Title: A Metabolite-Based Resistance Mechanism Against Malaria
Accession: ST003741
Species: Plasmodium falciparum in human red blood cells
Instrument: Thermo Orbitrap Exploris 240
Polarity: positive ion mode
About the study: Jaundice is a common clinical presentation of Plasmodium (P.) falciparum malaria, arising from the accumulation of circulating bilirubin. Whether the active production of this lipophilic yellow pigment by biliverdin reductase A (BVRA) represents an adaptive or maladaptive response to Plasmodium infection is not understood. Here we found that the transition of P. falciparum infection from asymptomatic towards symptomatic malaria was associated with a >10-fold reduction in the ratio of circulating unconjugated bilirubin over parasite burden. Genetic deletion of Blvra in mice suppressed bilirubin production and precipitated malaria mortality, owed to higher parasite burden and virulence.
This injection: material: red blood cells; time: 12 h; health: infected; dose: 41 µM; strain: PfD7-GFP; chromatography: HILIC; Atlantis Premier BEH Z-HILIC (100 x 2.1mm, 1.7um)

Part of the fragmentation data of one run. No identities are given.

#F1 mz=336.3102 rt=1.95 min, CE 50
strong (>30%): 129.0978 102.4407 91.8049 87.2040 84.4064 79.7663 73.9313 68.1122 53.2726

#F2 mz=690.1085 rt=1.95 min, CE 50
strong (>30%): 616.1750 557.1567 498.1516 497.1421 409.1253 390.1719 276.1867
medium (5-30%): 247.2768

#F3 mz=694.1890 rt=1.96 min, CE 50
strong (>30%): 616.1758 557.1619 498.1500 497.1431
medium (5-30%): 646.8949 483.1273 482.1202 468.1054
weak (<5%): 648.1144

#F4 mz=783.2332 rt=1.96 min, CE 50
strong (>30%): 616.1758 557.1629 498.1499 497.1414
medium (5-30%): 483.1250 482.1184

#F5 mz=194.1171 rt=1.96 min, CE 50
strong (>30%): 194.1175 135.0441
medium (5-30%): 107.0493 58.0652

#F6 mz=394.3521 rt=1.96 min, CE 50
strong (>30%): 394.3482 376.7192 320.7755 318.7499 264.2507 217.2652 204.2109

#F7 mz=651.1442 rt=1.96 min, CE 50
strong (>30%): 615.1643 557.1644 542.1400 498.1510 497.1418 483.1273
medium (5-30%): 651.1495 600.1444 541.1357 496.1329 482.1168 192.0847

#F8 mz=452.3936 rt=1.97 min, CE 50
strong (>30%): 401.0743 362.2359 306.7558 116.9542 89.0597

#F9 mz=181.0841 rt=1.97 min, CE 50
strong (>30%): 143.4672 130.2864 125.7643 93.4304 88.0300 74.0811

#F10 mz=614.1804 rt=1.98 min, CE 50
strong (>30%): 614.1802 555.1670 496.1540 495.1463
medium (5-30%): 481.1303 480.1229 466.1085

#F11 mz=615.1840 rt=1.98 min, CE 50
strong (>30%): 615.1834 556.1705 497.1552 496.1504
medium (5-30%): 557.1611 555.1679 498.1488 495.1445 483.1287 482.1328 481.1277
weak (<5%): 480.1198 467.1113 466.1032

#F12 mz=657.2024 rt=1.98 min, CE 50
strong (>30%): 273.2972 206.4898 155.7548 116.5203 99.6348 87.9948 86.5255 77.1883

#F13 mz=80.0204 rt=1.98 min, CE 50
strong (>30%): 80.0203 65.0012 64.9972 63.9978 62.0140
medium (5-30%): 56.9990

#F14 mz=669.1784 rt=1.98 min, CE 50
strong (>30%): 652.4368 616.1736 557.1617 498.1501 497.1417 440.1544 213.2565

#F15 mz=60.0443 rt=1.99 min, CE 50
strong (>30%): 60.0443 43.0178

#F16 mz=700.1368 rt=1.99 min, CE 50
strong (>30%): 233.6472 115.2707 94.4729

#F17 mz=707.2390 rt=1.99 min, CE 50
strong (>30%): 617.1745 192.6769 162.6861 90.3301

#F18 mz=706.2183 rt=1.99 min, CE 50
strong (>30%): 616.1732 557.1672 498.1507
medium (5-30%): 228.4196 126.5595 99.4335 96.5389 86.8287 78.3174

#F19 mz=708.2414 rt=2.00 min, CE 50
strong (>30%): 551.3285 439.2086 383.1407 327.0788 107.1314

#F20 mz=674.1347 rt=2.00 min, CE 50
strong (>30%): 616.1788 557.1649 521.1413 498.1508 497.1403
medium (5-30%): 174.2268 153.8229 77.8809

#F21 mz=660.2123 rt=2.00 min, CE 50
strong (>30%): 616.1716 557.1600 498.1508 497.1430
medium (5-30%): 614.1655 290.8143 286.0299 248.8715

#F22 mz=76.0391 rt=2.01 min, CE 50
strong (>30%): 76.0393 63.5071

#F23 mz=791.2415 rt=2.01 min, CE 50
strong (>30%): 616.1759 557.1641 498.1498 497.1400
medium (5-30%): 483.1266 393.0727 199.8668 172.0503

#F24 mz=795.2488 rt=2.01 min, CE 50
strong (>30%): 616.1862 557.1680 498.1516 497.1414
medium (5-30%): 356.2996 96.8983

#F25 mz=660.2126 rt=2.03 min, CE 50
strong (>30%): 616.1783 558.1629 557.1671 499.1548 498.1504 497.1423 485.1443
medium (5-30%): 617.1808 544.1536 484.1313 483.1280 391.0490 384.4485 306.9160

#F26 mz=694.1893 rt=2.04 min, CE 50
strong (>30%): 616.1755 557.1620 498.1495 497.1417
medium (5-30%): 483.1299 482.1204 429.5201 242.8283 138.8658

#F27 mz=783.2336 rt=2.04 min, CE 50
strong (>30%): 616.1745 557.1619 498.1512
medium (5-30%): 678.3451 497.1416 483.1279 468.1039

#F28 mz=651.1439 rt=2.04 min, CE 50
strong (>30%): 615.1656 557.1625 498.1488 497.1393 483.1256
medium (5-30%): 651.1523 592.1318 556.1595 542.1451 541.1334 495.1328 490.7044 482.1182 481.1111 433.7085 151.9863 151.1327

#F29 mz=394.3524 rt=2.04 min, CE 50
strong (>30%): 289.2908 89.0599 63.0668

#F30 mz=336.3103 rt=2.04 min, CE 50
strong (>30%): 306.6022 148.4773 136.2599 92.3983 74.1873 58.4432 57.2397

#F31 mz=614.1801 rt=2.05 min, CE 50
strong (>30%): 614.1802 555.1671 496.1541 495.1463
medium (5-30%): 481.1310 480.1232 466.1077
weak (<5%): 494.1374

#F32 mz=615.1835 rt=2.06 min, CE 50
strong (>30%): 615.1836 556.1706 497.1550 496.1502
medium (5-30%): 557.1624 555.1649 498.1473 495.1440 482.1314 481.1251 480.1159 467.1074
weak (<5%): 483.1316 466.1027

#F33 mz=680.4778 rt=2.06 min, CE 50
strong (>30%): 375.2818 183.7987 110.1471 109.9087

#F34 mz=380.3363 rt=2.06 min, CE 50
strong (>30%): 302.5626 209.2839 150.4006 94.3644 84.6660 78.0337 77.1265 50.5818 50.1038

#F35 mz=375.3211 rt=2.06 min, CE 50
strong (>30%): 255.8535 255.8169 204.8179 184.8545 101.8510 55.0353

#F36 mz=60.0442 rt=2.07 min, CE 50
strong (>30%): 60.0443 43.0178

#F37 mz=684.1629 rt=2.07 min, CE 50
strong (>30%): 594.1688 521.1381
medium (5-30%): 678.7607 656.1674 638.1609 612.1826 579.1494 550.1769 498.1504 359.0243 303.1391

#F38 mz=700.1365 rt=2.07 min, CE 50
strong (>30%): 610.1402 150.8162 90.5822

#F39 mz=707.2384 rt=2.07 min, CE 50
strong (>30%): 558.1682 499.9512 257.8328 168.1942

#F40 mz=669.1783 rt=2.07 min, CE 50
strong (>30%): 616.1761 557.1632 498.4257 498.1502

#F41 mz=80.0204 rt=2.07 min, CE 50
strong (>30%): 80.0205 65.0011 64.9972 63.9976 62.0140 42.0335

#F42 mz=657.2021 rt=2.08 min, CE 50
strong (>30%): 530.1463 403.3114 190.6073 138.7970 82.1319 75.1260

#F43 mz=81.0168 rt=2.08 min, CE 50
strong (>30%): 81.0169
medium (5-30%): 65.9935 63.0063
weak (<5%): 64.0142

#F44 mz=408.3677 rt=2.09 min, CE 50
strong (>30%): 329.1920 156.9914 123.5367 80.8236 76.7416 59.3372

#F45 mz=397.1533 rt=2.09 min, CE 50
strong (>30%): 397.1561 269.7391 215.8566 193.8929 115.9620 66.0039

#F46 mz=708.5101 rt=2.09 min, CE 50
strong (>30%): 623.3017 551.3297 495.2668 439.2033 429.1689 412.7823 383.1418 327.0779 158.1290 140.1175

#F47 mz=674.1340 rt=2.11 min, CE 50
strong (>30%): 616.1781 557.1655 498.1464
medium (5-30%): 497.1440 272.8505 76.9794

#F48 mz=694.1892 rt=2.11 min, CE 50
strong (>30%): 616.1732 557.1629 498.1480 497.1403
medium (5-30%): 483.1333 223.1375 211.9737 167.0000 154.9989 139.0269 88.0705 84.9863

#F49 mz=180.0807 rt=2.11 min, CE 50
strong (>30%): 180.0806 162.0567 100.0984 87.0262 73.0776 61.0018 55.0542

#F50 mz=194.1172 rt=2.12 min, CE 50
strong (>30%): 194.1174 135.0437
medium (5-30%): 157.0349 107.0497 58.0653

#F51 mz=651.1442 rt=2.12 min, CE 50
strong (>30%): 615.1681 557.1596 542.1400 498.1492 497.1440 483.1277
medium (5-30%): 651.1508 616.1804 600.1445 592.1343 556.1554 541.1339 513.7399 496.1363 482.1218 386.2610 285.8600 231.1045

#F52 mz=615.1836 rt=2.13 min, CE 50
strong (>30%): 615.1832 556.1694 497.1553 496.1511
medium (5-30%): 557.1636 498.1495 495.1430 483.1288 482.1334 481.1310 467.1072
weak (<5%): 556.0573 555.1657 468.1088 466.1037

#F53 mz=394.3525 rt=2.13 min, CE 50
strong (>30%): 365.7545 130.3249

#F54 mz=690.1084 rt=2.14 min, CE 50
strong (>30%): 616.1758 557.1630 498.1477 497.1399
medium (5-30%): 425.8616 285.2061

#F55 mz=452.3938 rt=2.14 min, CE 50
strong (>30%): 167.8467 125.2776 121.3060 100.0017 89.0597

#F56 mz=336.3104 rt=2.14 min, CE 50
strong (>30%): 153.6168 96.1238 91.3204

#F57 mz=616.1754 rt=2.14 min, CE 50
strong (>30%): 616.1753 557.1623 498.1493 497.1414
medium (5-30%): 483.1260 482.1180
weak (<5%): 496.1329 468.1016

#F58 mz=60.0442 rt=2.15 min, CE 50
strong (>30%): 60.0443 43.0178
weak (<5%): 42.0338

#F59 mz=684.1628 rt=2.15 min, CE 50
strong (>30%): 594.1625 521.1395
medium (5-30%): 656.1741 638.1600 612.1821 579.1443 577.0580 508.8741 498.1504 101.9920

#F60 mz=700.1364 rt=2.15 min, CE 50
strong (>30%): 616.1750 558.1705 348.0515 195.7756 162.9336 79.0945
